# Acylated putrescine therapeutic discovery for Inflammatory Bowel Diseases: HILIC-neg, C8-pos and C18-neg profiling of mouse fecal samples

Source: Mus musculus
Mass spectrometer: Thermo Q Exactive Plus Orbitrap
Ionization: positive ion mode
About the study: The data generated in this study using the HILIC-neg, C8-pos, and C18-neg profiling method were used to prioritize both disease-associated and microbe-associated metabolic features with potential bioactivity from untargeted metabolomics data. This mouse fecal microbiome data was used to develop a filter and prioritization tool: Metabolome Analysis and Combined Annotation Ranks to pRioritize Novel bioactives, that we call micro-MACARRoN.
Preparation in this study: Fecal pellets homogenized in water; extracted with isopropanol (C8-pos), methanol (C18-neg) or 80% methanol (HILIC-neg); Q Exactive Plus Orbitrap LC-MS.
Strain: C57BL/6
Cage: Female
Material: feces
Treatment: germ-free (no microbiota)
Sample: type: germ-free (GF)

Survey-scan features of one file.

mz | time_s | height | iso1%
319.161 | 35 | 5.1e5 | -
507.129 | 35 | 4.0e5 | -
282.048 | 35 | 3.7e5 | -
474.158 | 35 | 3.2e5 | -
705.184 | 35 | 2.8e5 | 35
381.079 | 35 | 1.3e6 | 14
227.079 | 35 | 7.0e5 | -
266.053 | 35 | 5.7e5 | -
846.308 | 35 | 5.2e5 | 41
287.117 | 35 | 4.8e5 | -
487.165 | 35 | 4.2e5 | -
288.107 | 35 | 3.1e5 | -
296.065 | 35 | 2.8e5 | -
266.074 | 36 | 1.4e6 | -
236.149 | 36 | 1.4e6 | 10
505.176 | 36 | 1.1e6 | 20
417.160 | 36 | 8.2e5 | -
851.263 | 36 | 4.7e5 | 40
622.198 | 36 | 4.0e5 | -
497.147 | 36 | 3.7e5 | 22
307.100 | 36 | 3.6e5 | -
313.137 | 36 | 3.2e5 | -
337.110 | 36 | 3.1e5 | -
666.232 | 36 | 2.8e5 | 68
314.121 | 36 | 2.6e5 | -
447.158 | 36 | 1.1e6 | 15
509.147 | 36 | 7.1e5 | 25
363.069 | 36 | 5.4e5 | -
255.107 | 36 | 5.1e5 | -
504.177 | 36 | 4.2e5 | -
460.145 | 36 | 3.6e5 | -
343.090 | 36 | 3.3e5 | -
258.131 | 36 | 3.1e5 | -
437.126 | 36 | 7.5e5 | 20
585.117 | 36 | 5.6e5 | -
624.234 | 36 | 3.8e5 | -
264.095 | 36 | 3.1e5 | -
389.191 | 36 | 1.1e6 | 19
305.134 | 36 | 8.2e5 | -
244.079 | 36 | 5.9e5 | -
620.239 | 36 | 4.8e5 | 29
289.091 | 36 | 3.5e5 | -
267.108 | 36 | 3.5e5 | -
446.151 | 36 | 3.3e5 | -
327.095 | 36 | 3.0e5 | -
492.192 | 36 | 2.9e5 | -
393.168 | 36 | 2.7e5 | -
271.165 | 36 | 2.7e5 | -
257.101 | 36 | 2.6e5 | -
594.223 | 36 | 2.5e5 | -
241.082 | 36 | 2.3e5 | -
305.084 | 37 | 1.2e6 | -
460.220 | 37 | 5.9e5 | 22
335.095 | 37 | 5.0e5 | -
239.139 | 37 | 4.3e5 | -
313.176 | 37 | 3.8e5 | -
371.181 | 37 | 3.2e5 | -
425.176 | 37 | 2.9e5 | -
244.093 | 37 | 2.3e5 | -
226.107 | 37 | 2.3e5 | -
282.095 | 37 | 2.2e5 | -
407.116 | 37 | 2.2e5 | -
267.134 | 37 | 1.2e6 | 16
264.144 | 37 | 1.2e6 | -
356.218 | 37 | 7.4e5 | -
354.202 | 37 | 6.4e5 | 18
266.186 | 37 | 5.9e5 | -
361.171 | 37 | 4.9e5 | -
299.160 | 37 | 4.5e5 | -
291.069 | 37 | 4.0e5 | -
303.119 | 37 | 3.5e5 | -
304.165 | 37 | 3.3e5 | -
300.129 | 37 | 3.3e5 | -
272.113 | 37 | 3.1e5 | -
285.144 | 37 | 3.0e5 | -
359.181 | 37 | 2.9e5 | -
314.084 | 37 | 2.8e5 | -
246.112 | 37 | 2.7e5 | -
330.139 | 37 | 2.5e5 | -
244.129 | 37 | 2.4e5 | -
432.172 | 37 | 2.4e5 | -
436.240 | 37 | 2.4e5 | -
370.197 | 37 | 2.4e5 | -
342.139 | 37 | 1.2e6 | 12
256.177 | 37 | 8.8e5 | -
354.155 | 37 | 7.7e5 | -
269.149 | 37 | 6.1e5 | -
330.155 | 37 | 6.1e5 | -
274.092 | 37 | 6.0e5 | -
295.165 | 37 | 4.5e5 | -
259.129 | 37 | 4.2e5 | -
312.144 | 37 | 4.2e5 | -
283.165 | 37 | 3.4e5 | -
299.128 | 37 | 3.1e5 | -
375.212 | 37 | 3.0e5 | -
296.149 | 37 | 2.9e5 | -
270.181 | 37 | 2.7e5 | -
283.140 | 37 | 2.6e5 | -
314.160 | 37 | 2.5e5 | -
284.099 | 37 | 2.4e5 | -
